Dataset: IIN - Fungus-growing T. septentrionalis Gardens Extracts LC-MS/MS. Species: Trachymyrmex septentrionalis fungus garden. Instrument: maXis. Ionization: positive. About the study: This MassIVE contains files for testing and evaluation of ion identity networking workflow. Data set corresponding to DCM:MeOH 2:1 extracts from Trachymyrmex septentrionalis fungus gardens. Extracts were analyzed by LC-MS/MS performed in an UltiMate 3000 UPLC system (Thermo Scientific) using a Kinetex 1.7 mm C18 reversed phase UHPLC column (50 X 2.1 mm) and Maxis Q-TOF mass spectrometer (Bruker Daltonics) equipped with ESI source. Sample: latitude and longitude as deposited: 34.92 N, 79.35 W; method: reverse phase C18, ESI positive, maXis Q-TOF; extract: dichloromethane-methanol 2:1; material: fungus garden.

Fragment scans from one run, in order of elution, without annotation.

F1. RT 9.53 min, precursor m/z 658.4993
97.1011, 38
121.0848, 29
175.0956, 28
282.2108, 30
320.1147, 27
322.1407, 42
349.2394, 42
349.2712, 30
362.2542, 28
370.2282, 29
414.2166, 36
432.2274, 94
432.3341, 28
433.2429, 47
434.2445, 148
544.3591, 177
545.3899, 35
546.3730, 312
547.3722, 74
548.3771, 28
656.4811, 712
658.4963, 1000

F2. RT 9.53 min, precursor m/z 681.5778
109.0973, 195
115.0878, 142
119.0890, 146
132.1002, 141
177.0883, 175
221.1006, 153
227.1232, 138
262.1027, 529
264.1246, 431
264.2670, 359
265.2456, 390
280.1088, 244
282.2768, 1000
300.2925, 375
354.2764, 240
383.2365, 189
648.6324, 256
666.6546, 573
667.6270, 345
677.5425, 141
679.4881, 155
679.5136, 201

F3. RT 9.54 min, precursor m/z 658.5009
116.0704, 19
137.0867, 19
143.0340, 17
145.1002, 22
320.1150, 18
379.2023, 27
405.2586, 28
416.2403, 30
432.2209, 28
432.2541, 23
434.2572, 103
435.2552, 17
544.3475, 54
545.3697, 35
546.3754, 174
546.4807, 26
547.3849, 69
580.3892, 21
601.4401, 19
655.5123, 28
656.4874, 269
658.5026, 1000

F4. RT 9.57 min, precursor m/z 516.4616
145.0985, 29
203.0888, 22
251.0465, 24
350.2682, 23
354.2235, 22
366.1984, 28
472.0607, 24
481.2616, 22
483.3793, 1000
484.3257, 34
484.3822, 424
484.4502, 25
485.3892, 71
513.4289, 23

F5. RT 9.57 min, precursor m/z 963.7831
167.0704, 50
231.1023, 38
271.1484, 48
279.2295, 63
373.0820, 45
381.2676, 62
383.6920, 43
437.3434, 39
448.2237, 45
493.3840, 1000
493.4677, 40
494.3885, 237
541.3738, 45
590.3445, 41
592.2979, 46
609.4156, 45
638.2443, 53
739.4738, 38
771.4778, 48
883.5946, 39
959.6334, 50
961.7046, 44

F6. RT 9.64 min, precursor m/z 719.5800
111.0783, 36
189.1547, 27
205.1234, 33
214.1516, 27
229.1363, 37
253.1953, 26
280.1561, 26
291.1119, 25
330.2373, 26
363.1529, 26
393.3674, 26
400.3370, 27
437.2641, 37
461.2109, 39
657.4297, 28
659.5067, 33
662.4500, 36
680.5300, 31
687.7598, 30
716.5083, 33
717.4387, 27
719.5757, 1000

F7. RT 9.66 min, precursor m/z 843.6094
117.0635, 137
118.0747, 104
119.0810, 130
176.0762, 69
177.0855, 64
209.1462, 95
217.1040, 84
233.1264, 75
235.1607, 62
249.1358, 66
264.1219, 59
286.9651, 62
295.2014, 66
314.2632, 65
327.0874, 64
403.2307, 65
407.2957, 66
761.6097, 64
783.5643, 212
784.5739, 127
840.4354, 84
843.6054, 1000

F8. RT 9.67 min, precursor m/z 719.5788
125.1351, 37
133.1079, 36
173.1319, 50
192.1371, 47
226.0332, 40
235.1273, 60
262.1093, 40
269.0703, 55
278.1373, 39
313.2693, 38
383.2056, 38
486.3217, 39
491.4396, 47
549.4854, 40
551.3187, 37
564.4174, 37
598.9241, 44
688.8261, 39
716.5021, 55
717.4168, 69
717.5253, 72
719.5759, 1000

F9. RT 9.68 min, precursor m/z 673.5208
177.0870, 1000
178.0886, 113
193.1202, 306
194.1268, 41
265.1757, 326
266.1759, 40
337.1827, 24
337.2321, 416
338.2341, 136
378.3304, 21
409.2830, 51
425.3270, 82
426.3214, 48
497.3812, 124
498.3848, 26
547.3943, 23
575.4985, 27
576.5144, 29
615.4390, 20
671.5056, 31

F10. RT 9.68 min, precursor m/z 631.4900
111.0800, 76
165.0913, 84
193.1283, 66
195.0997, 87
228.0725, 74
319.2255, 141
321.2484, 169
336.1822, 66
339.2839, 95
341.3009, 62
364.3542, 85
365.3596, 88
515.4063, 70
571.4393, 74
598.4484, 75
628.4571, 65
628.7340, 68
629.1057, 109
629.3721, 91
629.4211, 63
629.7602, 78
631.4978, 1000

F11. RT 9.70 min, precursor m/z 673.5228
98.9833, 24
155.0914, 20
159.1150, 41
177.0857, 1000
178.0878, 29
193.1177, 261
194.1158, 62
249.1434, 25
265.1723, 228
266.1808, 22
337.2309, 374
338.2344, 89
373.2818, 30
425.3161, 83
426.3144, 26
497.3886, 113
498.3697, 32
558.3533, 22
575.5085, 41
576.5106, 36
670.4943, 23
671.5394, 24

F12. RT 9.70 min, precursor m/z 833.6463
107.0860, 89
109.0720, 49
179.1578, 52
202.1574, 66
225.0226, 48
235.1962, 64
241.0811, 61
246.0065, 48
261.2169, 48
281.1564, 58
319.2436, 49
328.1552, 58
337.2284, 57
346.1700, 49
484.0547, 50
523.3707, 57
646.0514, 58
678.4516, 50
829.6174, 76
831.5782, 88
831.6289, 69
833.6460, 1000

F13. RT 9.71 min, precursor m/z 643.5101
177.0880, 1000
178.0952, 104
179.1089, 23
190.1400, 23
191.1033, 33
193.1218, 523
194.1245, 70
265.1779, 51
337.2354, 405
337.3300, 27
338.2452, 126
339.2587, 43
353.2675, 40
497.3785, 157
498.3704, 39

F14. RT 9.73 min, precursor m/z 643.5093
166.1014, 26
176.8864, 23
177.0867, 1000
178.0858, 52
179.0931, 25
179.1120, 38
193.1189, 578
194.1201, 82
215.1436, 26
235.1573, 37
265.1782, 67
337.2323, 296
338.2414, 106
354.2780, 26
355.2491, 23
386.3010, 27
409.2939, 23
497.3779, 195
498.3704, 31
499.3667, 30
576.4949, 27
641.4565, 97

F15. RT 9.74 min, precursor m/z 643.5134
161.1399, 27
177.0879, 1000
179.1024, 60
191.0959, 37
193.1179, 373
207.1366, 30
209.1494, 32
224.1555, 30
265.1863, 47
310.0990, 35
337.2337, 452
338.2354, 56
339.2333, 31
353.2656, 132
373.2697, 33
497.3730, 160
499.3945, 33
512.4301, 33
582.3909, 29
641.3712, 28
641.4516, 201
641.5154, 41

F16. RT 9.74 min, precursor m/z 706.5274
95.0874, 159
109.1003, 77
135.1159, 75
177.0893, 115
181.1594, 73
237.1825, 79
265.1710, 69
297.1631, 80
362.1952, 196
373.1655, 87
378.3636, 70
418.2560, 109
448.3371, 95
474.3147, 83
482.2680, 114
550.3965, 89
563.4993, 114
594.3895, 199
595.4085, 125
646.4921, 84
703.5087, 119
706.5193, 1000

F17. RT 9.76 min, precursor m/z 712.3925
107.9636, 112
159.1193, 144
169.0894, 133
190.1731, 120
203.1247, 123
219.2115, 121
229.1933, 118
233.1093, 147
237.2140, 127
238.2228, 133
256.2308, 141
317.2309, 112
371.1763, 123
425.1591, 112
492.4689, 135
507.4138, 114
535.3333, 126
708.5417, 198
710.3753, 1000
710.4852, 318
710.6220, 112
712.3849, 710

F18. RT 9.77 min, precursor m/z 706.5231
105.0672, 162
121.1017, 166
124.0756, 191
133.1030, 187
140.1126, 138
255.1927, 161
307.1376, 156
317.1178, 145
376.2455, 150
378.3165, 148
417.2640, 159
418.2366, 150
436.2658, 302
446.2585, 135
474.3158, 183
549.3752, 148
563.5202, 169
594.4023, 235
595.4075, 203
596.4079, 154
656.5146, 158
706.5148, 1000

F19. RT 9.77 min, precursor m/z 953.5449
149.0639, 96
163.1111, 245
205.1236, 101
353.1738, 92
415.1830, 117
471.2392, 222
563.2323, 1000
564.2302, 239
565.2372, 113
569.3182, 75
619.2924, 755
620.2919, 396
675.3472, 544
676.3595, 151
677.3479, 114
729.2869, 232
731.3137, 94
731.4195, 623
732.4274, 267
733.4156, 123
823.3950, 77
847.6987, 78

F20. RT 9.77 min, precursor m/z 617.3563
107.0532, 193
117.0634, 141
149.0625, 218
151.0282, 123
204.1361, 136
219.1691, 1000
289.1130, 143
320.1126, 123
333.1099, 323
334.1201, 182
351.1192, 209
352.9405, 130
379.2805, 121
449.2214, 129
454.1104, 132
475.9935, 130
477.7733, 130
478.0152, 168
479.1677, 125
551.2797, 162
584.3459, 123
597.4720, 155

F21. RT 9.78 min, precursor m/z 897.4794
107.0484, 419
108.0501, 96
149.0526, 162
163.1102, 261
163.1525, 96
205.1258, 108
219.1821, 123
307.1775, 96
415.1765, 296
458.1792, 135
472.2550, 129
527.2924, 182
563.2337, 1000
564.2311, 617
619.2930, 924
620.2905, 453
675.3676, 582
676.3558, 219
711.2634, 150
712.2888, 127
730.3135, 110
731.4229, 424

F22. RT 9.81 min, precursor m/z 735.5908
111.0792, 83
163.1069, 198
252.1456, 82
279.1410, 301
297.1441, 105
335.2586, 94
363.2641, 146
381.2802, 106
391.2570, 1000
392.2651, 407
409.2690, 261
410.2488, 117
427.2796, 83
521.3938, 620
522.4016, 160
623.4508, 107
624.4406, 156
651.5331, 135
652.5563, 199
732.4328, 208
733.4342, 175
733.5188, 147

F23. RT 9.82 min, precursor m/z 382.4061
97.1011, 103
103.9981, 37
114.0910, 73
127.1151, 89
163.1437, 72
195.1791, 57
225.2198, 58
265.2503, 56
268.2581, 63
284.2805, 36
284.3105, 47
367.2103, 81
379.8741, 45
382.4035, 1000

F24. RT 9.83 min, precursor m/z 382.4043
133.0980, 141
159.1270, 69
168.1440, 91
380.3221, 69
382.4060, 1000

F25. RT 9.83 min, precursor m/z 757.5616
137.0515, 90
152.1044, 100
161.1307, 108
163.1070, 92
171.1018, 81
175.0757, 93
184.0702, 161
223.0859, 104
267.0035, 91
267.0725, 93
275.1969, 91
290.2154, 82
355.0677, 125
382.2956, 105
401.1538, 82
411.3738, 88
431.2495, 109
627.4417, 86
645.4661, 153
646.4530, 128
754.5609, 161
757.5684, 1000

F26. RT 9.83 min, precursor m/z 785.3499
107.0485, 150
163.1157, 235
169.0859, 130
171.0912, 134
184.0365, 130
184.0713, 1000
188.1572, 150
219.1729, 210
237.2169, 142
380.3119, 145
415.1793, 182
479.3674, 130
485.3071, 133
502.4954, 134
542.4861, 141
563.2288, 294
564.1959, 144
619.3004, 239
620.3005, 161
691.4597, 128
712.3068, 144
783.5504, 208

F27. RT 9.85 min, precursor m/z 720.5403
125.0897, 96
234.1487, 130
280.1486, 93
390.2703, 73
393.2941, 101
410.2949, 88
452.3009, 253
453.3031, 68
454.2896, 67
467.3944, 68
496.2688, 73
548.4160, 68
564.4438, 226
565.4306, 115
580.3455, 68
580.3702, 78
608.4286, 78
610.4082, 85
655.3889, 77
717.5045, 72
717.5507, 74
720.5466, 1000

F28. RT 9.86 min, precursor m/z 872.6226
97.0744, 92
159.1033, 61
183.1295, 59
219.1598, 80
251.2287, 59
272.1722, 59
344.1538, 57
353.1954, 70
380.1667, 80
436.3022, 68
514.3893, 80
698.4565, 79
700.4884, 123
702.5101, 99
758.4856, 66
760.5118, 101
812.5992, 142
813.5730, 73
813.6203, 81
869.7366, 58
870.6042, 132
872.6264, 1000

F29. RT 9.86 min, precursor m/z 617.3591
177.0865, 140
183.1059, 165
219.1717, 1000
220.1739, 328
235.0913, 208
263.1190, 179
264.1694, 140
312.2592, 177
313.2827, 155
319.2218, 165
333.1091, 427
336.1201, 179
341.3123, 161
351.1303, 233
352.1299, 134
415.9807, 138
455.9796, 148
477.2444, 194
536.8544, 134
571.2933, 140
601.5160, 153
615.3349, 169

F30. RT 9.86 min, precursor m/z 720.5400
107.0877, 93
149.0962, 91
156.0892, 90
204.1049, 84
234.1471, 167
278.1373, 124
327.0776, 127
392.2847, 143
437.2798, 100
452.2949, 167
453.2204, 78
467.2410, 83
471.3509, 78
496.3030, 139
548.4050, 111
564.4335, 80
565.4333, 118
593.3778, 98
608.4223, 251
609.4188, 161
717.4767, 90
720.5432, 1000

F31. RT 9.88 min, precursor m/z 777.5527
155.0994, 149
184.0717, 457
206.1553, 239
219.0742, 194
221.0804, 275
239.0881, 215
249.0758, 454
267.0816, 590
268.0889, 215
285.0451, 165
285.0955, 516
317.1612, 150
382.2793, 170
391.2480, 162
457.2960, 189
515.4924, 164
656.3985, 164
663.3922, 234
665.4232, 169
717.5430, 217
774.5873, 182
775.5292, 1000

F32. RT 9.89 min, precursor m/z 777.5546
123.1127, 154
173.1293, 122
184.0721, 116
215.1838, 76
221.0766, 111
222.1220, 78
223.0974, 85
239.1001, 77
249.0602, 127
249.0879, 88
263.0688, 76
265.0742, 147
267.0863, 480
285.0853, 99
287.1699, 79
483.3701, 100
523.3653, 106
664.4252, 130
665.4117, 117
717.5275, 124
775.5312, 397
777.5544, 1000

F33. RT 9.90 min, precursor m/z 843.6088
109.1013, 172
111.0795, 166
117.0675, 194
157.0962, 198
181.1200, 163
246.0528, 165
267.1277, 159
306.1401, 153
323.1609, 262
383.2068, 157
491.3516, 268
563.2422, 323
563.4743, 185
564.2208, 196
619.2784, 325
649.4921, 165
675.3718, 168
761.6146, 270
783.5944, 534
784.6042, 418
840.6155, 168
843.6009, 1000

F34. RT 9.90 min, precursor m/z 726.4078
95.0870, 96
117.0677, 206
139.1134, 68
232.1820, 77
284.2704, 71
313.1810, 74
391.2586, 65
411.0351, 82
441.2950, 74
454.4382, 68
473.3465, 77
598.4806, 77
603.5121, 69
610.4175, 190
611.4354, 85
688.9521, 66
710.7111, 77
723.5194, 125
724.0139, 76
724.3153, 115
724.3925, 494
726.4138, 1000

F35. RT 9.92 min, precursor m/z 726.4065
117.0653, 98
151.1450, 176
175.1123, 67
178.1616, 71
233.1291, 70
253.0721, 68
263.8662, 70
300.2900, 72
314.1853, 66
333.2015, 73
367.2314, 62
476.3617, 79
585.4937, 71
604.5385, 72
610.4680, 96
619.4411, 68
625.4697, 62
692.6342, 72
723.5313, 89
724.3903, 438
724.5381, 63
726.4067, 1000

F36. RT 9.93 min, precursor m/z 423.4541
95.0876, 99
97.0983, 122
111.1138, 178
123.1155, 119
173.1027, 74
263.0838, 68
310.3206, 88
322.1444, 112
340.3535, 1000
341.3600, 241
342.3642, 47
357.2736, 104
376.2826, 99
404.2672, 125
421.1987, 135

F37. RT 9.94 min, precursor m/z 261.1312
172.1071, 105
210.8855, 63
259.2416, 114
261.1287, 1000

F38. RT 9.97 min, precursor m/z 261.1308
105.0687, 55
118.0672, 57
120.0828, 112
135.0745, 44
154.0699, 105
184.1053, 91
192.8740, 56
200.8799, 88
204.8604, 93
261.1306, 1000

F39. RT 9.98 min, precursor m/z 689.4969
155.0059, 53
155.9839, 56
231.1041, 47
252.1330, 46
281.1348, 49
297.2157, 49
349.3178, 52
367.2178, 52
447.2375, 55
465.2334, 59
467.2800, 52
467.3763, 45
577.2169, 48
577.3743, 379
578.3796, 205
579.3740, 135
579.4105, 133
589.4620, 51
625.4800, 48
687.5106, 47
687.5475, 44
689.4977, 1000

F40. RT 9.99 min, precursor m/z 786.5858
97.0934, 34
184.0708, 81
195.0969, 28
236.0972, 25
240.0675, 29
406.2343, 27
451.3629, 26
477.3194, 33
489.3506, 31
529.3483, 27
544.3246, 65
547.3167, 25
613.4795, 67
618.4347, 48
674.4529, 158
675.4774, 64
678.4382, 44
742.5002, 35
783.6149, 32
784.5820, 145
784.6918, 33
786.5855, 1000

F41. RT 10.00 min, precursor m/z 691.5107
109.1100, 17
123.1145, 25
143.0892, 32
149.1046, 20
151.0758, 25
165.0803, 22
201.1636, 19
317.1763, 19
422.2564, 20
450.2506, 25
465.2439, 41
467.2648, 76
468.2621, 38
576.0903, 20
577.3668, 192
578.3745, 71
579.3841, 283
580.3908, 82
581.3950, 22
689.4958, 417
689.5961, 63
691.5085, 1000

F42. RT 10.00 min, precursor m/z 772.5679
117.0753, 147
166.0924, 94
179.0834, 119
184.0722, 629
189.2131, 103
194.1293, 113
195.0003, 272
222.1498, 261
335.2196, 633
336.2162, 214
369.2156, 104
379.2673, 99
391.2820, 394
392.2937, 140
432.3508, 104
519.3616, 143
520.3731, 174
575.4179, 124
603.5502, 101
769.5179, 157
770.5844, 115
772.5741, 1000

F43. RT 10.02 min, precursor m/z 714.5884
119.0870, 221
137.1324, 125
152.0736, 138
186.1357, 122
221.0439, 258
223.0602, 147
241.0682, 407
257.0706, 180
258.1663, 140
266.1776, 146
279.1170, 125
283.1764, 149
315.1441, 133
438.7984, 135
441.2047, 126
463.2175, 121
466.2220, 130
552.4518, 155
575.5066, 182
695.4749, 139
712.3963, 1000
712.4795, 129

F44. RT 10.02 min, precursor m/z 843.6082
147.1190, 87
169.1074, 97
174.0909, 75
250.0121, 73
264.1127, 84
295.0491, 75
303.1671, 79
305.1519, 70
331.2441, 72
448.3184, 71
631.5067, 104
691.4945, 94
692.3888, 75
726.3777, 75
745.5055, 70
761.5795, 126
761.6250, 150
783.5767, 179
784.5867, 126
840.7071, 124
841.6028, 226
843.6101, 1000

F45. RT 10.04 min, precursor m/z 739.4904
186.9331, 112
244.1140, 123
253.1276, 86
352.2480, 102
382.1557, 85
391.2569, 158
392.2658, 174
409.2858, 128
409.3434, 129
484.3592, 85
511.2737, 85
511.3200, 85
521.3851, 91
522.3817, 86
544.4136, 89
573.3854, 102
577.4656, 88
599.5097, 126
736.5107, 104
736.6187, 103
737.5159, 97
739.4824, 1000

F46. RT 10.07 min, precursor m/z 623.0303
125.9915, 79
248.9775, 65
269.9402, 67
289.9467, 106
290.9374, 75
331.9568, 139
333.9499, 72
371.9773, 57
393.9751, 209
394.9518, 60
395.9700, 65
413.9762, 132
415.9760, 123
455.9892, 287
457.9822, 141
475.9982, 231
477.9966, 421
540.0104, 1000
541.0062, 103
558.0225, 279
559.0264, 65
623.0352, 714

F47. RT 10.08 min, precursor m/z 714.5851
117.0673, 274
169.0469, 195
185.0078, 183
195.0728, 238
201.1575, 195
241.0707, 610
241.1464, 173
242.0745, 264
259.0673, 177
297.1295, 215
298.1315, 217
400.2419, 207
467.3748, 264
486.2828, 167
542.4402, 179
573.4927, 376
654.7203, 219
711.3666, 727
712.3973, 1000
712.5433, 189
712.6927, 169
712.9999, 197

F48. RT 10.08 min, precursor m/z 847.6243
107.0875, 646
117.0693, 503
123.1175, 411
169.1358, 560
231.1434, 474
239.1229, 411
249.1864, 606
298.1896, 451
361.1830, 491
377.1808, 520
377.2824, 514
384.3676, 417
403.1494, 463
575.3426, 474
629.4769, 732
761.5961, 451
783.5760, 463
790.5841, 531
844.1058, 680
844.5497, 794
845.4417, 1000
845.6259, 800

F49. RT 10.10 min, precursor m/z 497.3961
105.0664, 178
121.0812, 58
131.9708, 63
149.0982, 99
161.1332, 63
163.0228, 68
197.0732, 36
217.1102, 43
265.1216, 54
267.8807, 38
273.7807, 68
279.1672, 52
310.2167, 44
310.3143, 84
318.7851, 54
343.0735, 89
393.2274, 50
463.2536, 44
466.3625, 140
466.4536, 56
495.2912, 54
497.3929, 1000

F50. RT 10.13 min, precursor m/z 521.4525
115.9641, 86
183.0252, 211
205.8569, 54
229.1966, 151
271.1002, 151
338.1993, 181
354.3202, 89
356.1756, 97
375.2316, 109
384.2854, 99
384.3801, 137
403.2853, 125
518.4864, 62
519.2784, 86
521.4462, 1000

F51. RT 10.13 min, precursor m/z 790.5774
119.0864, 53
184.0762, 82
221.1148, 63
223.1944, 54
235.0851, 63
249.1137, 112
259.2039, 57
297.1166, 58
329.1789, 58
347.2122, 57
359.2730, 54
444.3867, 61
449.3441, 73
594.3882, 71
678.4454, 125
679.4819, 65
680.3871, 52
732.5724, 68
786.5657, 154
787.5763, 127
788.5754, 56
790.5771, 1000

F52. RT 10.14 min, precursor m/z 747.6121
155.1392, 9
169.1638, 12
195.0029, 48
208.0982, 13
235.0990, 12
277.1487, 10
349.1943, 15
376.1233, 10
401.1909, 12
410.2527, 12
454.3285, 10
490.3076, 10
491.3852, 12
503.4176, 11
527.5068, 11
591.0089, 10
613.3647, 10
744.4524, 20
744.8580, 19
745.5562, 43
745.8651, 11
747.6080, 1000

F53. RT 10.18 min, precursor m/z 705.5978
99.0838, 45
188.1061, 72
226.1262, 48
227.1012, 63
245.1170, 147
276.1608, 49
277.1642, 44
279.1937, 48
286.1453, 228
304.1466, 107
322.1626, 281
323.1679, 103
350.1603, 196
368.1753, 60
434.2874, 216
435.2876, 112
462.2931, 99
592.4105, 47
645.5203, 57
646.5173, 45
703.5140, 101
705.6002, 1000

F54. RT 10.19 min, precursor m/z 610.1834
167.0581, 138
221.0842, 271
223.0777, 84
225.0441, 160
239.0889, 194
240.0962, 176
264.0219, 83
266.9943, 143
267.9923, 129
281.0520, 426
285.0098, 227
299.0609, 312
300.0650, 81
310.2968, 157
355.0698, 1000
356.0702, 461
357.0704, 172
373.0831, 146
401.9924, 161
415.0359, 102
418.9973, 123
607.5080, 111

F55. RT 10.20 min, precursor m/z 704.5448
190.1209, 400
242.1177, 137
245.1149, 194
258.1506, 115
286.1431, 470
287.1509, 168
297.2052, 126
304.1557, 618
322.1650, 1000
325.2043, 106
332.1469, 133
350.1602, 644
351.1664, 183
433.3075, 123
434.2846, 495
435.2877, 135
462.2745, 346
463.2925, 206
479.2436, 106
480.2574, 121
546.4154, 131
591.3848, 116

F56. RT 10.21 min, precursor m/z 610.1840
148.0627, 92
150.0465, 112
173.1250, 94
221.0833, 144
239.0989, 258
239.1640, 93
266.9978, 371
273.3294, 102
281.0530, 243
283.2003, 107
285.0089, 266
299.0620, 264
335.2129, 163
355.0698, 1000
356.0776, 152
357.0799, 144
415.0330, 151
541.4012, 90
583.5685, 93
607.5375, 120
608.4946, 148
610.1756, 96

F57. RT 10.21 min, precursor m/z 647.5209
109.0943, 87
115.9618, 92
117.9604, 103
161.0954, 85
163.1467, 89
219.0188, 81
229.0341, 81
245.1317, 87
253.0956, 73
287.2072, 70
317.2550, 85
333.0615, 71
340.0997, 70
435.4549, 71
467.3640, 101
583.8780, 103
615.4223, 74
616.4141, 80
644.6122, 96
644.6880, 144
645.5073, 192
647.5212, 1000

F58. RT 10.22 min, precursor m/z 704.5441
115.9634, 126
190.1213, 389
191.1232, 115
217.1228, 126
245.1105, 198
286.1429, 793
287.1496, 169
297.2933, 124
304.1590, 339
316.1515, 106
322.1298, 131
322.1640, 1000
323.1638, 138
350.1580, 788
391.2817, 143
434.2878, 365
435.2972, 269
462.2831, 362
546.4359, 120
639.4789, 108
702.5393, 128
704.5345, 699

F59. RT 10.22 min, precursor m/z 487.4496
143.9990, 62
167.9559, 64
167.9908, 42
179.1320, 90
190.0077, 51
214.9843, 54
247.0147, 79
265.0565, 23
296.9182, 50
311.2558, 49
319.1453, 61
402.1934, 65
424.9916, 54
487.4500, 1000

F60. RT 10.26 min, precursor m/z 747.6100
187.1135, 264
195.0030, 317
207.0988, 188
210.0890, 166
259.1702, 161
268.1156, 135
373.3088, 166
433.3121, 198
493.3805, 168
603.5385, 147
657.4502, 362
658.4537, 217
661.5707, 178
717.5509, 153
743.4440, 153
743.5567, 143
744.4410, 145
744.5253, 221
745.4872, 164
745.5754, 262
745.8403, 446
747.6202, 1000
